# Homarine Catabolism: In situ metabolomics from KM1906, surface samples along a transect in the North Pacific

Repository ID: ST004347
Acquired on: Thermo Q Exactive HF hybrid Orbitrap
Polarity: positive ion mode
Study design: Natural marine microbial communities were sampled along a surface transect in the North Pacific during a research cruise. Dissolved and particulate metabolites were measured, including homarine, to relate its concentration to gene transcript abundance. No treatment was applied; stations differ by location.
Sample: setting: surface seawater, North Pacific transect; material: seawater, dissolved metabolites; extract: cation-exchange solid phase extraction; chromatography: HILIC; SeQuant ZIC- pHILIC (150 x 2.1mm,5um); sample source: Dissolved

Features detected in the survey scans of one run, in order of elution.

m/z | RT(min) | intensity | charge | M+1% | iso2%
202.180 | 10.30 | 1.7e4 | - | - | -
417.847 | 10.30 | 1.5e4 | - | - | -
140.038 | 10.32 | 1.7e4 | - | - | -
353.043 | 10.33 | 1.5e4 | - | - | -
102.034 | 10.33 | 1.5e4 | - | - | -
447.348 | 10.33 | 1.4e4 | - | - | -
164.092 | 10.35 | 4.0e4 | - | - | -
163.937 | 10.35 | 2.1e4 | - | - | -
196.976 | 10.36 | 2.5e4 | - | - | -
222.950 | 10.36 | 1.9e4 | - | - | -
274.932 | 10.36 | 1.8e4 | - | - | -
229.200 | 10.36 | 1.5e4 | - | - | -
208.935 | 10.38 | 4.4e4 | - | - | -
71.050 | 10.38 | 1.4e4 | - | - | -
105.068 | 10.39 | 1.5e4 | - | - | -
183.161 | 10.41 | 3.6e4 | - | - | -
188.948 | 10.41 | 1.8e4 | - | - | -
384.359 | 10.41 | 1.8e4 | - | - | -
219.936 | 10.41 | 1.7e4 | - | - | -
230.175 | 10.41 | 1.6e4 | - | - | -
246.099 | 10.41 | 1.5e4 | - | - | -
234.911 | 10.41 | 1.5e4 | - | - | -
140.126 | 10.42 | 1.8e4 | - | - | -
141.091 | 10.42 | 1.8e4 | - | - | -
115.087 | 10.42 | 1.5e4 | - | - | -
92.071 | 10.44 | 1.8e4 | - | - | -
143.107 | 10.44 | 1.7e4 | - | - | -
101.080 | 10.44 | 1.7e4 | - | - | -
267.002 | 10.44 | 1.6e4 | - | - | -
476.815 | 10.44 | 1.5e4 | - | - | -
243.207 | 10.44 | 1.4e4 | - | - | -
213.094 | 10.44 | 1.4e4 | - | - | -
120.066 | 10.46 | 6.4e4 | - | - | -
174.994 | 10.46 | 2.1e4 | - | - | -
301.885 | 10.46 | 2.0e4 | - | - | -
126.067 | 10.46 | 1.8e4 | - | - | -
268.894 | 10.46 | 1.7e4 | - | - | -
304.900 | 10.46 | 1.7e4 | - | - | -
227.201 | 10.46 | 1.5e4 | - | - | -
97.065 | 10.47 | 2.6e4 | - | - | -
245.021 | 10.47 | 1.6e4 | - | - | -
155.118 | 10.47 | 1.6e4 | - | - | -
170.154 | 10.47 | 1.5e4 | - | - | -
176.092 | 10.49 | 3.7e4 | - | - | -
185.117 | 10.49 | 1.5e4 | - | - | -
210.930 | 10.50 | 1.9e4 | - | - | -
186.149 | 10.50 | 1.7e4 | - | - | -
159.065 | 10.50 | 1.7e4 | - | - | -
316.955 | 10.52 | 2.4e4 | - | - | -
124.051 | 10.52 | 1.9e4 | - | - | -
142.997 | 10.52 | 1.8e4 | - | - | -
118.998 | 10.52 | 1.7e4 | - | - | -
115.076 | 10.52 | 1.6e4 | - | - | -
241.004 | 10.52 | 1.6e4 | - | - | -
334.090 | 10.52 | 1.4e4 | - | - | -
176.128 | 10.53 | 1.7e4 | - | - | -
384.359 | 10.53 | 1.6e4 | - | - | -
166.065 | 10.53 | 1.6e4 | - | - | -
129.957 | 10.55 | 1.5e4 | - | - | -
438.830 | 10.56 | 3.4e4 | - | - | -
278.995 | 10.56 | 1.9e4 | - | - | -
380.859 | 10.56 | 1.7e4 | - | - | -
480.863 | 10.56 | 1.6e4 | - | - | -
274.910 | 10.56 | 1.5e4 | - | - | -
185.154 | 10.56 | 1.5e4 | - | - | -
216.067 | 10.56 | 1.5e4 | - | - | -
202.144 | 10.58 | 1.6e4 | - | - | -
343.155 | 10.58 | 1.5e4 | - | - | -
198.128 | 10.58 | 1.5e4 | - | - | -
390.965 | 10.60 | 2.0e4 | - | - | -
216.160 | 10.60 | 1.5e4 | - | - | -
212.212 | 10.61 | 1.8e4 | - | - | -
179.064 | 10.61 | 1.7e4 | - | - | -
122.072 | 10.61 | 1.6e4 | - | - | -
102.056 | 10.61 | 1.4e4 | - | - | -
158.986 | 10.61 | 1.4e4 | - | - | -
288.290 | 10.63 | 1.7e4 | - | - | -
193.134 | 10.63 | 1.6e4 | - | - | -
319.930 | 10.63 | 1.5e4 | - | - | -
174.113 | 10.63 | 1.4e4 | - | - | -
298.910 | 10.64 | 1.5e4 | - | - | -
369.135 | 10.66 | 1.8e4 | - | - | -
210.197 | 10.66 | 1.6e4 | - | - | -
284.295 | 10.67 | 1.7e4 | - | - | -
183.102 | 10.67 | 1.6e4 | - | - | -
131.163 | 10.67 | 1.5e4 | - | - | -
321.914 | 10.67 | 1.4e4 | - | - | -
209.013 | 10.67 | 1.4e4 | - | - | -
156.991 | 10.69 | 3.2e4 | - | - | -
73.085 | 10.70 | 1.7e4 | - | - | -
385.099 | 10.72 | 1.8e4 | - | - | -
157.170 | 10.72 | 1.6e4 | - | - | -
252.145 | 10.74 | 3.3e4 | - | - | -
106.972 | 10.74 | 2.1e4 | - | - | -
456.884 | 10.74 | 1.8e4 | - | - | -
125.082 | 10.74 | 1.4e4 | - | - | -
374.854 | 10.75 | 1.7e4 | - | - | -
447.348 | 10.75 | 1.6e4 | - | - | -
106.075 | 10.75 | 1.6e4 | - | - | -
316.189 | 10.77 | 4.2e4 | - | - | -
132.043 | 10.77 | 3.6e4 | - | - | -
136.062 | 10.77 | 1.9e4 | - | - | -
211.097 | 10.77 | 1.5e4 | - | - | -
171.074 | 10.78 | 3.0e4 | - | - | -
170.118 | 10.78 | 1.4e4 | - | - | -
354.099 | 10.80 | 3.1e4 | - | - | -
279.976 | 10.80 | 2.8e4 | - | - | -
129.041 | 10.80 | 2.5e4 | - | - | -
149.117 | 10.80 | 1.9e4 | - | - | -
529.928 | 10.80 | 1.9e4 | - | - | -
154.025 | 10.80 | 1.8e4 | - | - | -
142.997 | 10.80 | 1.6e4 | - | - | -
325.033 | 10.81 | 2.1e4 | - | - | -
249.014 | 10.81 | 2.0e4 | - | - | -
179.074 | 10.83 | 3.8e4 | - | - | -
369.958 | 10.83 | 2.2e4 | - | - | -
176.007 | 10.83 | 1.9e4 | - | - | -
188.948 | 10.83 | 1.5e4 | - | - | -
144.081 | 10.83 | 1.5e4 | - | - | -
288.060 | 10.83 | 1.5e4 | - | - | -
158.118 | 10.83 | 1.5e4 | - | - | -
242.223 | 10.83 | 1.4e4 | - | - | -
171.102 | 10.83 | 1.4e4 | - | - | -
101.108 | 10.84 | 4.0e4 | - | - | -
193.095 | 10.84 | 3.2e4 | - | - | -
179.056 | 10.84 | 2.1e4 | - | - | -
416.374 | 10.84 | 1.6e4 | - | - | -
193.053 | 10.86 | 3.8e4 | - | - | -
130.134 | 10.86 | 1.8e4 | - | - | -
227.292 | 10.86 | 1.8e4 | - | - | -
215.038 | 10.88 | 3.2e4 | - | - | -
189.985 | 10.91 | 1.6e4 | - | - | -
156.077 | 10.92 | 4.8e4 | - | - | -
343.055 | 10.92 | 3.7e4 | - | - | -
162.985 | 10.92 | 2.6e4 | - | - | -
110.061 | 10.92 | 2.2e4 | - | - | -
252.046 | 10.92 | 1.9e4 | - | - | -
396.395 | 10.94 | 2.1e4 | - | - | -
245.114 | 10.94 | 2.0e4 | - | - | -
102.067 | 10.94 | 1.7e4 | - | - | -
115.076 | 10.94 | 1.6e4 | - | - | -
132.066 | 10.95 | 3.0e4 | - | - | -
134.101 | 10.95 | 2.6e4 | - | - | -
256.059 | 10.95 | 1.9e4 | - | - | -
155.118 | 10.95 | 1.5e4 | - | - | -
177.030 | 10.97 | 3.7e4 | - | - | -
213.074 | 10.97 | 2.9e4 | - | - | -
212.040 | 10.97 | 2.7e4 | - | - | -
477.870 | 10.97 | 1.9e4 | - | - | -
112.096 | 10.97 | 1.8e4 | - | - | -
183.102 | 10.97 | 1.6e4 | - | - | -
278.012 | 10.97 | 1.4e4 | - | - | -
171.051 | 10.98 | 3.7e4 | - | - | -
134.081 | 10.98 | 1.9e4 | - | - | -
332.985 | 11.00 | 2.2e4 | - | - | -
276.978 | 11.00 | 1.9e4 | - | - | -
460.855 | 11.00 | 1.7e4 | - | - | -
128.107 | 11.03 | 1.9e4 | - | - | -
332.186 | 11.03 | 1.5e4 | - | - | -
185.154 | 11.05 | 1.6e4 | - | - | -
130.065 | 11.05 | 1.6e4 | - | - | -
73.085 | 11.05 | 1.5e4 | - | - | -
360.324 | 11.06 | 2.1e4 | - | - | -
227.290 | 11.06 | 1.9e4 | - | - | -
66.035 | 11.06 | 1.6e4 | - | - | -
399.892 | 11.08 | 4.8e4 | - | - | -
392.961 | 11.08 | 1.6e4 | - | - | -
143.107 | 11.08 | 1.4e4 | - | - | -
102.034 | 11.08 | 1.4e4 | - | - | -
304.900 | 11.09 | 1.7e4 | - | - | -
124.041 | 11.11 | 1.7e4 | - | - | -
209.048 | 11.11 | 1.6e4 | - | - | -
252.046 | 11.14 | 2.0e4 | - | - | -
202.180 | 11.14 | 1.7e4 | - | - | -
129.066 | 11.16 | 2.8e4 | - | - | -
238.986 | 11.16 | 2.2e4 | - | - | -
142.948 | 11.16 | 1.7e4 | - | - | -
122.072 | 11.16 | 1.6e4 | - | - | -
243.207 | 11.16 | 1.6e4 | - | - | -
335.979 | 11.17 | 5.3e4 | - | - | -
151.062 | 11.17 | 2.1e4 | - | - | -
202.934 | 11.17 | 1.6e4 | - | - | -
299.943 | 11.17 | 1.6e4 | - | - | -
210.998 | 11.19 | 4.2e4 | - | - | -
107.061 | 11.19 | 2.0e4 | - | - | -
252.025 | 11.19 | 1.6e4 | - | - | -
416.374 | 11.19 | 1.6e4 | - | - | -
106.066 | 11.19 | 1.5e4 | - | - | -
139.027 | 11.20 | 5.8e4 | - | - | -
356.280 | 11.20 | 1.6e4 | - | - | -
140.144 | 11.20 | 1.6e4 | - | - | -
120.973 | 11.20 | 1.5e4 | - | - | -
170.154 | 11.20 | 1.5e4 | - | - | -
96.056 | 11.22 | 3.1e4 | - | - | -
294.878 | 11.22 | 1.8e4 | - | - | -
274.911 | 11.22 | 1.7e4 | - | - | -
219.936 | 11.22 | 1.6e4 | - | - | -
334.090 | 11.22 | 1.5e4 | - | - | -
354.940 | 11.23 | 1.9e4 | - | - | -
256.059 | 11.23 | 1.5e4 | - | - | -
476.891 | 11.23 | 1.5e4 | - | - | -
179.064 | 11.25 | 1.9e4 | - | - | -
413.873 | 11.25 | 1.7e4 | - | - | -
71.050 | 11.25 | 1.7e4 | - | - | -
136.112 | 11.25 | 1.6e4 | - | - | -
192.138 | 11.25 | 1.6e4 | - | - | -
185.117 | 11.25 | 1.5e4 | - | - | -
234.134 | 11.26 | 2.0e4 | - | - | -
314.887 | 11.26 | 1.8e4 | - | - | -
151.097 | 11.26 | 1.7e4 | - | - | -
301.885 | 11.26 | 1.5e4 | - | - | -
73.040 | 11.26 | 1.5e4 | - | - | -
227.201 | 11.26 | 1.4e4 | - | - | -
65.020 | 11.26 | 1.4e4 | - | - | -
244.118 | 11.26 | 1.4e4 | - | - | -
498.797 | 11.26 | 1.4e4 | - | - | -
129.957 | 11.26 | 1.4e4 | - | - | -
360.852 | 11.28 | 2.4e4 | - | - | -
374.854 | 11.28 | 2.2e4 | - | - | -
169.059 | 11.28 | 1.8e4 | - | - | -
140.126 | 11.28 | 1.5e4 | - | - | -
77.039 | 11.30 | 3.5e4 | - | - | -
161.009 | 11.30 | 3.1e4 | - | - | -
436.343 | 11.30 | 1.9e4 | - | - | -
274.932 | 11.30 | 1.7e4 | - | - | -
147.080 | 11.30 | 1.7e4 | - | - | -
369.135 | 11.30 | 1.7e4 | - | - | -
340.867 | 11.30 | 1.5e4 | - | - | -
130.050 | 11.31 | 6.6e4 | - | - | -
115.087 | 11.31 | 2.0e4 | - | - | -
278.995 | 11.31 | 1.9e4 | - | - | -
211.097 | 11.31 | 1.4e4 | - | - | -
109.065 | 11.33 | 1.5e4 | - | - | -
63.064 | 11.34 | 3.1e4 | - | - | -
133.061 | 11.34 | 2.8e4 | - | - | -
96.056 | 11.34 | 2.3e4 | - | - | -
392.960 | 11.34 | 1.4e4 | - | - | -
206.103 | 11.36 | 2.8e4 | - | - | -
220.926 | 11.36 | 2.2e4 | - | - | -
141.074 | 11.36 | 1.8e4 | - | - | -
84.081 | 11.36 | 1.5e4 | - | - | -
148.040 | 11.36 | 1.5e4 | - | - | -
313.984 | 11.37 | 2.0e4 | - | - | -
217.004 | 11.37 | 1.4e4 | - | - | -
105.070 | 11.37 | 1.4e4 | - | - | -
130.061 | 11.39 | 1.5e4 | - | - | -
146.093 | 11.40 | 2.9e4 | - | - | -
66.035 | 11.40 | 1.7e4 | - | - | -
210.197 | 11.40 | 1.5e4 | - | - | -
198.149 | 11.42 | 1.9e4 | - | - | -
191.111 | 11.42 | 1.5e4 | - | - | -
161.093 | 11.42 | 1.5e4 | - | - | -
198.128 | 11.43 | 1.5e4 | - | - | -
202.144 | 11.43 | 1.5e4 | - | - | -
125.096 | 11.43 | 1.4e4 | - | - | -
749.069 | 11.45 | 2.9e4 | - | - | -
496.979 | 11.45 | 2.6e4 | - | - | -
155.043 | 11.45 | 2.5e4 | - | - | -
124.041 | 11.45 | 2.1e4 | - | - | -
150.092 | 11.45 | 1.5e4 | - | - | -
727.087 | 11.47 | 3.5e4 | - | - | -
377.043 | 11.47 | 2.8e4 | - | - | -
556.990 | 11.47 | 2.5e4 | - | - | -
433.032 | 11.47 | 2.3e4 | - | - | -
473.056 | 11.47 | 1.7e4 | - | - | -
319.930 | 11.47 | 1.4e4 | - | - | -
765.071 | 11.48 | 2.4e4 | - | - | -
416.051 | 11.48 | 2.1e4 | - | - | -
136.062 | 11.48 | 1.7e4 | - | - | -
116.082 | 11.48 | 1.7e4 | - | - | -
130.134 | 11.48 | 1.7e4 | - | - | -
374.041 | 11.50 | 3.1e4 | - | - | -
391.012 | 11.50 | 2.5e4 | - | - | -
564.144 | 11.50 | 1.8e4 | - | - | -
509.011 | 11.51 | 6.2e4 | 1 | 33 | -
454.018 | 11.51 | 5.4e4 | - | - | -
530.993 | 11.51 | 4.4e4 | 1 | 28 | -
705.105 | 11.51 | 4.3e4 | - | - | -
161.129 | 11.51 | 2.5e4 | - | - | -
140.038 | 11.51 | 2.2e4 | - | - | -
357.099 | 11.51 | 2.0e4 | - | - | -
578.972 | 11.51 | 1.6e4 | - | - | -
232.114 | 11.51 | 1.5e4 | - | - | -
99.067 | 11.51 | 1.4e4 | - | - | -
396.023 | 11.51 | 1.4e4 | - | - | -
648.963 | 11.53 | 2.6e4 | - | - | -
125.082 | 11.53 | 1.8e4 | - | - | -
284.295 | 11.53 | 1.7e4 | - | - | -
304.176 | 11.53 | 1.6e4 | - | - | -
564.985 | 11.53 | 1.5e4 | - | - | -
574.957 | 11.53 | 1.5e4 | - | - | -
98.061 | 11.53 | 1.5e4 | - | - | -
455.015 | 11.53 | 1.5e4 | - | - | -
634.967 | 11.54 | 2.6e4 | - | - | -
476.000 | 11.54 | 2.1e4 | - | - | -
314.147 | 11.54 | 2.0e4 | - | - | -
452.978 | 11.54 | 1.9e4 | - | - | -
140.107 | 11.54 | 1.7e4 | - | - | -
570.986 | 11.56 | 2.2e4 | - | - | -
166.050 | 11.56 | 2.0e4 | - | - | -
173.081 | 11.56 | 1.7e4 | - | - | -
159.065 | 11.56 | 1.6e4 | - | - | -
124.041 | 11.56 | 1.4e4 | - | - | -
103.062 | 11.57 | 6.5e4 | - | - | -
103.051 | 11.57 | 3.1e4 | - | - | -
220.926 | 11.57 | 2.1e4 | - | - | -
656.949 | 11.57 | 2.0e4 | - | - | -
143.107 | 11.57 | 2.0e4 | - | - | -
195.088 | 11.57 | 2.0e4 | - | - | -
253.946 | 11.57 | 1.8e4 | - | - | -
158.081 | 11.57 | 1.4e4 | - | - | -
366.373 | 11.59 | 1.7e4 | - | - | -
115.051 | 11.62 | 1.5e4 | - | - | -
72.045 | 11.64 | 1.6e4 | - | - | -
148.035 | 11.65 | 1.6e4 | - | - | -
294.973 | 11.67 | 6.1e4 | - | - | -
457.880 | 11.67 | 1.7e4 | - | - | -
122.072 | 11.68 | 1.7e4 | - | - | -
120.056 | 11.71 | 3.4e4 | - | - | -
73.040 | 11.71 | 1.8e4 | - | - | -
153.077 | 11.71 | 1.8e4 | - | - | -
97.051 | 11.71 | 1.7e4 | - | - | -
360.181 | 11.71 | 1.4e4 | - | - | -
360.150 | 11.73 | 2.8e4 | - | - | -
186.953 | 11.73 | 2.1e4 | - | - | -
89.060 | 11.73 | 1.7e4 | - | - | -
111.081 | 11.73 | 1.6e4 | - | - | -
128.107 | 11.73 | 1.5e4 | - | - | -
139.076 | 11.75 | 1.5e4 | - | - | -
319.930 | 11.75 | 1.4e4 | - | - | -
117.066 | 11.76 | 2.6e4 | - | - | -
83.086 | 11.76 | 1.7e4 | - | - | -
122.060 | 11.76 | 1.4e4 | - | - | -
106.050 | 11.78 | 4.6e4 | - | - | -
217.004 | 11.78 | 1.5e4 | - | - | -
381.881 | 11.78 | 1.4e4 | - | - | -
100.040 | 11.78 | 1.4e4 | - | - | -
150.014 | 11.79 | 2.2e4 | - | - | -
136.076 | 11.79 | 1.8e4 | - | - | -
460.855 | 11.79 | 1.5e4 | - | - | -
105.070 | 11.79 | 1.4e4 | - | - | -
196.040 | 11.79 | 1.4e4 | - | - | -
141.074 | 11.81 | 1.5e4 | - | - | -
135.067 | 11.81 | 1.5e4 | - | - | -
416.848 | 11.82 | 5.4e4 | - | - | -
274.932 | 11.82 | 2.1e4 | - | - | -
574.854 | 11.82 | 1.9e4 | - | - | -
369.135 | 11.82 | 1.8e4 | - | - | -
375.117 | 11.82 | 1.4e4 | - | - | -
71.050 | 11.82 | 1.4e4 | - | - | -
143.011 | 11.82 | 1.4e4 | - | - | -
143.107 | 11.82 | 1.4e4 | - | - | -
120.004 | 11.84 | 3.9e4 | - | - | -
172.097 | 11.84 | 1.8e4 | - | - | -
159.996 | 11.84 | 1.7e4 | - | - | -
261.952 | 11.84 | 1.6e4 | - | - | -
278.995 | 11.85 | 2.5e4 | - | - | -
366.109 | 11.85 | 2.1e4 | - | - | -
360.324 | 11.85 | 1.9e4 | - | - | -
120.973 | 11.85 | 1.6e4 | - | - | -
155.118 | 11.85 | 1.4e4 | - | - | -
115.051 | 11.87 | 1.7e4 | - | - | -
140.144 | 11.87 | 1.5e4 | - | - | -
284.295 | 11.87 | 1.4e4 | - | - | -
401.888 | 11.90 | 4.6e4 | - | - | -
353.906 | 11.90 | 3.8e4 | - | - | -
556.843 | 11.90 | 2.5e4 | - | - | -
381.298 | 11.90 | 2.2e4 | - | - | -
476.892 | 11.90 | 2.0e4 | - | - | -
210.197 | 11.90 | 1.8e4 | - | - | -
456.883 | 11.90 | 1.8e4 | - | - | -
83.086 | 11.90 | 1.7e4 | - | - | -
482.837 | 11.90 | 1.5e4 | - | - | -
130.050 | 11.92 | 3.2e4 | - | - | -
477.869 | 11.93 | 2.1e4 | - | - | -
246.099 | 11.93 | 2.0e4 | - | - | -
288.290 | 11.93 | 1.6e4 | - | - | -
170.118 | 11.93 | 1.5e4 | - | - | -
201.033 | 11.93 | 1.4e4 | - | - | -
352.910 | 11.95 | 3.1e4 | - | - | -
84.045 | 11.95 | 2.7e4 | - | - | -
358.877 | 11.95 | 2.6e4 | - | - | -
202.144 | 11.95 | 1.7e4 | - | - | -
353.936 | 11.95 | 1.6e4 | - | - | -
452.882 | 11.96 | 2.0e4 | - | - | -
124.041 | 11.96 | 1.7e4 | - | - | -
378.863 | 11.98 | 5.6e4 | 1 | 38 | -
338.870 | 11.98 | 4.6e4 | - | - | -
304.900 | 11.98 | 2.6e4 | - | - | -
140.082 | 11.98 | 2.3e4 | - | - | -
396.395 | 11.98 | 2.2e4 | - | - | -
358.202 | 11.98 | 1.8e4 | - | - | -
321.914 | 11.98 | 1.8e4 | - | - | -
301.885 | 11.98 | 1.7e4 | - | - | -
202.180 | 11.98 | 1.6e4 | - | - | -
113.060 | 11.98 | 1.6e4 | - | - | -
171.102 | 11.98 | 1.6e4 | - | - | -
360.852 | 12.00 | 2.2e4 | - | - | -
322.867 | 12.00 | 2.0e4 | - | - | -
547.916 | 12.00 | 1.5e4 | - | - | -
